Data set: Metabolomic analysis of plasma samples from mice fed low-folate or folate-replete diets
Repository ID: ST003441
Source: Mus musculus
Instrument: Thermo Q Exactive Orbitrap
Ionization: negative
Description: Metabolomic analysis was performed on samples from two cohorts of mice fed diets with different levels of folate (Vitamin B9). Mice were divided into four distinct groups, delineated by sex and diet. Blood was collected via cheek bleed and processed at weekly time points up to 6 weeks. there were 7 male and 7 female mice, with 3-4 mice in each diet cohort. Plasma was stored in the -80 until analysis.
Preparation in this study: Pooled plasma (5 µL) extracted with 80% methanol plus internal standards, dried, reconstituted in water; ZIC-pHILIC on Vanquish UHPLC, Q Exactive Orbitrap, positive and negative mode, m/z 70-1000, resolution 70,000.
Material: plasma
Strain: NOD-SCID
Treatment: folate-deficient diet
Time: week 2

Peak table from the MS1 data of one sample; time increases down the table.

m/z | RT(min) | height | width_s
305.012 | 9.55 | 5.1e4 | 19
406.903 | 9.55 | 4.0e4 | 32
400.951 | 9.55 | 3.8e4 | 12
846.594 | 9.57 | 2.2e5 | 254
293.082 | 9.57 | 1.3e5 | 9
419.958 | 9.57 | 8.6e4 | 12
418.114 | 9.57 | 4.3e4 | 5
278.043 | 9.59 | 2.3e5 | 14
164.000 | 9.59 | 1.3e5 | 18
453.928 | 9.59 | 1.1e5 | 15
202.120 | 9.59 | 1.1e5 | 20
313.052 | 9.59 | 6.9e4 | 12
206.011 | 9.59 | 6.9e4 | 14
263.010 | 9.59 | 6.1e4 | 12
153.029 | 9.59 | 5.1e4 | 15
310.997 | 9.59 | 5.0e4 | 12
357.940 | 9.59 | 4.7e4 | 15
218.011 | 9.59 | 4.3e4 | 18
122.033 | 9.59 | 3.9e4 | 65
870.593 | 9.61 | 1.0e5 | 186
219.809 | 9.61 | 5.6e4 | 11
168.837 | 9.63 | 3.9e5 | 11
145.051 | 9.63 | 1.7e5 | 13
222.044 | 9.63 | 1.5e5 | 12
174.829 | 9.63 | 1.4e5 | 8
162.049 | 9.63 | 9.4e4 | 14
272.884 | 9.63 | 7.3e4 | 26
215.812 | 9.63 | 5.7e4 | 12
176.826 | 9.63 | 5.0e4 | 12
293.100 | 9.63 | 5.0e4 | 9
301.059 | 9.63 | 4.7e4 | 18
269.965 | 9.63 | 3.7e4 | 9
173.958 | 9.65 | 1.4e5 | 22
218.812 | 9.65 | 9.9e4 | 12
216.810 | 9.65 | 9.8e4 | 8
220.808 | 9.65 | 9.5e4 | 13
170.046 | 9.65 | 9.1e4 | 14
216.831 | 9.65 | 7.9e4 | 113
218.806 | 9.65 | 6.1e4 | 17
214.811 | 9.65 | 5.7e4 | 12
